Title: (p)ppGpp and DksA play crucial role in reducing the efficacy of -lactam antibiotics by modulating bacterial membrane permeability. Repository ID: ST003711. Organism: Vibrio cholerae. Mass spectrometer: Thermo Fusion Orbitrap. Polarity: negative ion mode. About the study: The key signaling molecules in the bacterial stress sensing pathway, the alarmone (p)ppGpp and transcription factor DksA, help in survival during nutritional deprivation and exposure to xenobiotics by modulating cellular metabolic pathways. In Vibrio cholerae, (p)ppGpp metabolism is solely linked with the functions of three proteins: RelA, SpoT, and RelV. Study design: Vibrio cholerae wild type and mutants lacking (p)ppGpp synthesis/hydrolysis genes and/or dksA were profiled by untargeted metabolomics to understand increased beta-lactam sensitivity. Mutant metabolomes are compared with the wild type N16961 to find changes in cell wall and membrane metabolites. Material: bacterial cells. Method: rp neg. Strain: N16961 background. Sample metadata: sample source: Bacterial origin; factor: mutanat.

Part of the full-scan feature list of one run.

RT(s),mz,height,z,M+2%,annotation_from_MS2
3,190.9284,3.1e6,1,1,
3,146.9385,2.3e6,1,-,
3,336.8589,1.3e6,-,-,
3,224.9088,4.9e5,-,-,
3,308.8640,4.2e5,-,-,
3,207.9186,4.2e5,-,-,
3,102.9486,3.2e5,-,-,
3,307.8561,2.5e5,-,-,
3,188.9331,2.0e5,-,-,
3,386.8413,1.8e5,-,-,
3,352.8536,1.7e5,-,-,
3,163.9287,1.6e5,-,-,
3,144.9432,1.4e5,-,-,
3,338.8588,1.2e5,-,-,
3,189.9316,1.1e5,-,-,
3,123.9463,1.0e5,-,-,
3,103.9200,8.9e4,-,-,
3,420.8413,7.5e4,-,-,
3,321.8723,7.4e4,-,-,
3,145.9416,6.9e4,-,-,
3,324.8463,6.4e4,-,-,
3,147.9390,5.5e4,-,-,
3,297.8273,5.1e4,-,-,
5,241.8990,3.0e5,-,-,
14,187.8610,2.0e5,-,-,
17,160.8419,4.8e4,-,-,
19,132.8677,1.3e5,-,-,
19,93.0077,4.8e4,-,-,
21,134.8647,8.2e4,-,-,
23,256.9553,5.8e4,1,-,
23,134.8659,5.0e4,-,-,
24,194.9243,4.6e4,-,-,
26,146.9233,9.2e4,-,-,
26,243.8995,9.1e4,-,-,
26,245.8949,3.9e4,-,-,
28,235.9262,4.6e5,1,2,
28,207.9312,2.3e5,1,-,
28,117.9285,6.8e4,-,-,
28,239.9032,6.7e4,-,-,
28,252.9164,4.1e4,-,-,
30,116.9284,6.3e5,-,-,
30,145.9307,1.5e5,-,-,
30,285.9087,4.9e4,-,-,
31,174.9560,1.4e6,-,-,
31,158.9785,1.0e6,1,14,
31,130.9835,1.6e5,-,-,
31,146.9611,8.6e4,-,-,
31,275.9062,6.9e4,-,-,
31,225.8973,6.3e4,-,-,
31,215.8685,5.3e4,-,-,
31,320.8865,4.9e4,-,-,
31,365.8845,4.6e4,-,-,
31,304.9090,4.5e4,-,-,
33,226.9661,3.8e5,-,-,
33,242.9436,3.7e5,-,-,
35,112.9855,8.6e6,1,-,
35,248.9607,4.6e6,-,-,
35,316.9481,3.4e6,-,-,
35,180.9730,1.5e6,-,-,
35,338.9889,3.3e5,-,-,C6H13O12P2-
35,129.9756,2.1e5,-,-,
35,142.9960,5.6e4,-,-,
37,102.9567,2.7e6,-,-,
37,104.9537,9.4e5,-,-,
37,164.9570,4.2e5,-,-,
37,128.9594,2.5e5,-,-,
39,92.9279,5.3e6,-,-,
39,94.9249,3.5e6,-,-,
39,96.9219,5.6e5,-,-,
39,118.9306,1.4e5,-,-,
40,154.9281,1.0e6,-,-,
40,152.8836,7.9e5,-,-,
40,108.9018,6.1e5,-,-,
40,316.9811,5.9e5,-,-,
40,212.8869,4.4e5,-,-,
40,110.8988,4.3e5,-,-,
40,156.9252,3.3e5,-,-,
40,214.8839,3.0e5,-,-,
40,318.9782,1.8e5,-,-,
40,286.9705,1.0e5,-,-,
40,170.9021,1.0e5,-,-,
40,226.9494,9.9e4,-,-,
40,228.9649,8.8e4,-,-,
40,136.9175,7.7e4,-,-,
40,274.8872,6.1e4,-,-,
40,332.9550,5.7e4,-,-,
42,259.0225,5.5e6,1,2,
42,80.9747,3.3e6,1,43,
42,96.9694,2.5e6,-,-,H2O4P-
42,204.0044,2.3e6,1,35,
42,315.0810,1.7e6,-,-,
42,266.0048,1.3e6,-,-,
42,214.0486,1.3e6,-,-,C5H13NO6P-
42,168.9906,1.1e6,-,-,
42,171.0063,1.1e6,-,-,
42,132.9461,5.8e5,-,-,
42,337.0629,3.9e5,-,-,
42,289.0331,3.8e5,-,-,
42,160.8419,3.1e5,-,-,
42,162.8390,3.0e5,-,-,
42,428.0575,3.0e5,-,-,
42,78.9589,2.4e5,-,-,
42,145.0618,2.1e5,1,-,
42,134.9432,2.0e5,-,-,
42,132.0301,1.9e5,-,-,
42,378.9813,1.9e5,-,-,
42,219.9784,1.8e5,-,-,
42,168.0277,1.7e5,-,-,
42,338.0259,1.4e5,-,-,
42,257.8112,1.3e5,-,-,
42,259.8082,1.3e5,-,-,
42,281.9787,1.0e5,-,-,
42,216.9285,1.0e5,-,-,
42,172.8425,8.1e4,-,-,
42,142.9750,5.6e4,-,-,
42,221.8344,4.7e4,-,-,
42,110.9851,4.1e4,-,-,
44,146.0457,4.4e7,1,1,C5H8NO4-
44,197.8080,5.1e6,1,49,
44,195.8111,3.9e6,-,-,
44,128.0351,3.1e6,1,-,
44,245.0432,2.4e6,1,-,C6H14O8P-
44,215.0328,2.1e6,1,31,C5H12O7P-
44,244.0228,2.1e6,-,-,C5H11NO8P-
44,229.0119,1.5e6,1,-,
44,102.0559,1.5e6,-,-,
44,300.0491,7.1e5,1,-,
44,406.0756,5.7e5,-,-,C11H21NO13P-
44,201.8020,5.5e5,-,-,
44,356.9994,5.2e5,-,-,C6H15O13P2-
44,237.0617,4.4e5,-,-,
44,194.9465,4.4e5,-,-,
44,193.8156,2.4e5,-,-,
44,176.9359,2.2e5,-,-,
44,147.0427,1.4e5,-,-,
44,161.0090,1.2e5,-,-,
44,266.9677,1.1e5,-,-,
44,326.9889,1.0e5,-,-,
44,270.9108,9.9e4,-,-,
44,196.8114,9.4e4,-,-,
44,519.0523,9.1e4,-,-,
44,268.9834,8.5e4,-,-,
44,272.9079,7.7e4,-,-,
44,358.0546,6.5e4,-,-,
44,152.9957,6.1e4,-,-,
44,203.7990,4.4e4,-,-,
46,488.1623,6.3e5,-,-,
46,213.0170,3.3e5,-,-,C5H10O7P-
46,179.0561,1.2e5,-,-,
47,377.0859,3.2e6,1,32,
47,606.0746,1.1e6,1,4,
47,256.0596,9.8e5,1,32,
47,233.0780,6.9e5,-,-,
47,439.0860,3.8e5,-,-,
47,173.0568,1.7e5,-,-,
47,601.1394,1.5e5,-,-,
47,185.0222,1.4e5,-,-,
47,177.0405,1.2e5,-,-,
47,565.0480,1.1e5,1,-,Uridine diphosphate glucose; C15H24N2O17P2 [M-H]-
47,161.0455,1.0e5,-,-,
47,437.0417,6.3e4,-,-,
47,273.0384,5.4e4,-,-,
49,387.1146,1.1e6,1,-,
49,549.1675,1.0e6,1,-,
49,322.0448,5.7e5,1,-,
49,105.0192,5.1e5,-,-,C3H5O4-
49,187.1088,4.1e5,1,-,
49,341.1091,4.0e5,1,-,
49,160.0615,3.1e5,-,-,
49,205.8397,2.8e5,-,-,
49,207.8367,2.7e5,-,-,
49,266.0883,2.4e5,-,-,C9H16NO8-
49,701.1917,2.3e5,-,-,
49,540.1422,1.7e5,-,-,
49,425.0809,1.4e5,-,-,
49,220.0828,1.1e5,-,-,
49,503.1621,9.5e4,-,-,
49,209.8338,8.4e4,-,-,
49,404.1047,7.5e4,-,-,
49,119.0348,7.1e4,-,-,
49,703.1880,6.6e4,1,-,
49,618.0860,5.9e4,1,-,
49,304.1152,5.8e4,-,-,
49,283.0785,5.6e4,-,-,
49,201.0881,4.9e4,-,-,
49,149.0454,4.4e4,-,-,
49,217.8656,4.3e4,-,-,
49,863.2448,4.2e4,-,-,
49,231.0988,4.0e4,-,-,
51,323.0288,9.5e5,-,-,
51,711.2205,2.3e5,1,7,
51,558.0646,2.3e5,1,-,C15H22N5O14P2-
51,245.1144,1.7e5,1,-,
51,87.0086,9.0e4,-,-,
51,225.8974,8.4e4,-,-,
51,247.0937,7.4e4,-,-,
51,215.8685,6.6e4,-,-,
51,665.2149,6.3e4,-,-,
51,102.9567,6.1e4,-,-,
51,117.9285,5.6e4,-,-,
51,103.0035,5.5e4,-,-,
51,566.1578,4.2e4,-,-,
53,275.0887,1.6e5,1,-,C10H15N2O7-
53,155.0097,1.1e5,-,-,
53,218.8172,4.7e4,-,-,
53,220.8143,4.2e4,-,-,
54,115.0035,7.3e5,1,1,
54,338.9889,5.4e5,1,-,C6H13O12P2-
54,257.8792,4.2e5,1,64,
54,289.0179,3.6e5,1,2,
54,221.9025,2.0e5,1,30,
54,190.9729,1.6e5,-,-,
54,293.8559,1.4e5,-,-,
54,295.8529,1.4e5,-,-,
54,192.9699,5.6e4,-,-,
54,297.8500,4.5e4,-,-,
54,252.9733,4.3e4,-,-,
56,255.8222,1.8e5,-,-,
56,257.8193,1.7e5,-,-,
56,71.0137,6.6e4,-,-,
56,259.8163,6.5e4,-,-,
58,133.0141,8.1e6,1,1,C4H5O5-
58,231.9315,2.1e5,1,4,
58,201.0017,1.1e5,1,-,
58,217.9919,1.0e5,-,-,
58,232.9394,9.5e4,-,-,
58,319.9474,8.9e4,1,-,
60,187.9415,6.4e4,-,-,
60,457.0504,4.8e4,-,-,
60,222.9837,4.8e4,-,-,
61,155.0097,6.4e4,-,-,C5H3N2O4-
63,112.9854,1.1e6,1,-,
63,460.2052,1.5e5,1,-,C18H30N5O9-
65,245.1144,1.8e5,1,-,
65,187.8610,9.5e4,-,-,
65,117.9285,5.7e4,-,-,
65,227.1038,4.6e4,-,-,
67,116.9284,5.2e5,-,-,
67,96.9599,1.5e5,-,-,
67,146.9385,6.6e4,-,-,
67,145.0141,5.6e4,-,-,
67,192.9288,5.4e4,-,-,
67,146.9232,4.6e4,-,-,
67,93.0077,4.5e4,-,-,
69,243.0624,1.1e5,1,-,C9H11N2O6-
69,134.0471,6.9e4,-,-,
70,150.0420,1.3e6,1,-,
70,346.0560,1.1e6,1,1,
70,362.0509,3.2e5,1,-,
70,247.0937,2.1e5,1,-,C9H15N2O6-
70,218.0296,9.8e4,-,-,
70,414.0435,6.0e4,-,-,C11H14N5NaO9P-
70,264.0727,5.3e4,1,-,
70,133.0154,3.9e4,-,-,C4H5O5-
72,111.0198,2.7e6,1,1,C4H3N2O2-
72,215.0674,1.7e5,-,-,
72,267.0723,1.3e5,-,-,C9H15O9-
72,221.0667,5.3e4,-,-,
72,161.0454,4.3e4,-,-,
76,89.0242,8.7e5,1,-,
76,306.0767,3.2e5,-,-,
76,233.9469,6.7e4,-,-,
76,117.9285,5.6e4,-,-,
76,115.9205,4.5e4,-,-,
76,213.8892,4.2e4,-,-,
77,157.0117,1.3e5,-,-,
77,174.0020,4.6e4,-,-,
79,174.0407,3.2e5,1,-,
79,678.0958,1.7e5,1,6,C20H30N3O19P2-
79,148.0436,4.4e4,-,-,
81,129.9756,5.7e4,-,-,
81,162.8390,4.8e4,-,-,
83,189.8580,6.5e4,-,-,
83,137.0355,5.1e4,-,-,
85,122.0246,1.9e6,1,-,C6H4NO2-
85,190.0121,3.0e5,1,-,C7H5NNaO4-
85,207.0024,1.8e5,1,-,
85,267.0389,9.8e4,1,-,
85,342.8776,8.1e4,-,-,
85,312.9529,8.0e4,1,-,
85,292.8952,5.8e4,-,-,
85,344.8746,5.5e4,-,-,
85,282.8664,5.1e4,-,-,
85,284.8635,5.0e4,-,-,
85,179.9833,4.6e4,-,-,
85,284.9579,4.2e4,-,-,
85,267.9552,3.9e4,-,-,
86,362.0509,1.6e5,-,-,
86,147.0298,1.0e5,1,-,
86,214.8800,5.8e4,-,-,
92,207.9312,2.5e5,-,-,
93,285.9087,5.6e4,-,-,
93,132.8677,3.9e4,-,-,
95,191.0197,6.7e5,1,2,
95,243.8995,9.4e4,-,-,
95,142.9985,5.2e4,-,-,
95,111.0086,4.0e4,-,-,
97,267.0723,1.1e5,1,-,C9H15O9-
97,289.9369,7.6e4,1,-,
97,221.0667,5.7e4,1,-,
97,93.0077,5.0e4,-,-,
97,158.9784,4.3e4,-,-,
97,161.0454,4.1e4,-,-,
99,101.0242,9.4e4,-,-,
104,239.9031,6.9e4,-,-,
104,136.0281,6.3e4,-,-,
104,181.0367,4.3e4,-,-,C6H5N4O3-
106,135.0311,4.4e6,1,-,C5H3N4O-
106,203.0187,2.2e5,1,-,C6H4N4NaO3-
106,271.0063,9.4e4,1,-,
106,220.0089,5.4e4,-,-,
106,279.9538,4.9e4,-,-,
106,347.9412,4.4e4,-,-,
106,92.0252,4.4e4,-,-,
108,128.0352,7.3e5,1,-,
108,196.0227,5.8e4,1,15,
109,117.9285,4.8e4,-,-,
115,115.0035,1.6e6,1,1,C4H3O4-
115,182.9910,1.8e5,1,-,
115,71.0137,1.4e5,1,-,
115,199.9813,1.0e5,1,-,
115,305.9318,5.0e4,-,-,
115,275.8453,4.0e4,-,-,
120,145.9307,1.6e5,-,-,
122,117.9285,4.4e4,-,-,
122,252.9164,4.3e4,-,-,
123,235.9262,5.1e5,1,-,
125,246.0174,2.3e5,1,-,C8H9NO6P-
125,146.9385,6.1e4,-,-,
125,188.0564,5.9e4,1,-,
125,217.8656,4.0e4,-,-,
127,117.9285,4.5e4,-,-,
127,330.0611,3.9e4,1,-,
131,93.0077,4.5e4,-,-,
132,117.0192,1.2e6,1,1,
132,73.0293,9.2e4,-,-,
132,185.0067,6.6e4,-,-,
132,261.9419,5.3e4,-,-,
132,201.9969,4.6e4,-,-,
136,243.8995,6.6e4,-,-,
136,197.8079,6.2e4,-,-,
136,219.8454,5.1e4,-,-,
136,195.8108,4.9e4,-,-,
138,178.9777,1.3e5,-,-,
138,158.9784,4.7e4,-,-,
138,265.8511,4.3e4,-,-,
139,190.9284,9.7e4,-,-,
139,215.8685,6.5e4,-,-,
141,206.9727,1.0e5,-,-,
143,248.0541,8.0e4,1,-,C10H11NNaO5-
145,180.0666,5.6e4,1,-,
146,93.0077,4.6e4,-,-,
148,306.0581,1.5e6,1,2,
148,387.9849,1.1e5,1,-,
150,243.0624,2.6e6,1,1,
150,289.0679,2.2e6,1,2,
150,279.0391,5.8e5,1,32,
150,311.0498,2.2e5,1,1,
150,357.0554,5.7e4,1,-,
152,379.0373,6.9e4,1,-,
152,367.9273,4.5e4,-,-,
152,102.9566,4.1e4,-,-,
157,102.9566,4.3e4,-,-,
159,75.0086,2.4e5,-,-,
162,256.9553,5.7e4,-,-,
164,146.9658,8.3e5,-,-,
164,275.0100,4.4e4,-,-,
166,93.0077,5.1e4,-,-,
173,117.9285,3.9e4,1,-,
175,243.8995,4.9e4,-,-,
177,96.9694,5.7e4,-,-,
178,257.0781,4.3e5,1,1,C10H13N2O6-
178,133.0505,1.1e5,1,-,
180,189.8580,4.9e4,-,-,
184,611.1450,1.1e5,1,9,
184,102.9566,4.5e4,-,-,
189,215.8685,5.5e4,-,-,
192,158.9784,5.2e4,-,-,
196,207.8367,5.2e4,-,-,
196,197.8079,4.9e4,-,-,
198,146.9385,6.1e4,-,-,
198,205.8397,5.3e4,-,-,
203,145.0505,7.4e4,1,-,
207,257.0780,4.2e4,1,-,
208,257.8193,6.6e4,-,-,
208,119.9468,3.9e4,-,-,
210,102.9566,4.5e4,-,-,
214,282.0845,6.5e5,1,-,
214,350.0720,8.6e4,1,-,C11H13N5NaO7-
214,345.0802,6.5e4,-,-,
217,273.0730,1.0e5,1,-,
217,678.0958,9.0e4,1,7,
217,227.0674,5.0e4,-,-,
217,290.0632,4.4e4,-,-,
219,119.9468,4.3e4,-,-,
223,129.9756,1.2e5,-,-,
223,378.0979,6.2e4,1,-,
224,255.8222,7.2e4,-,-,
224,158.9784,5.8e4,-,-,
224,160.8419,5.3e4,-,-,
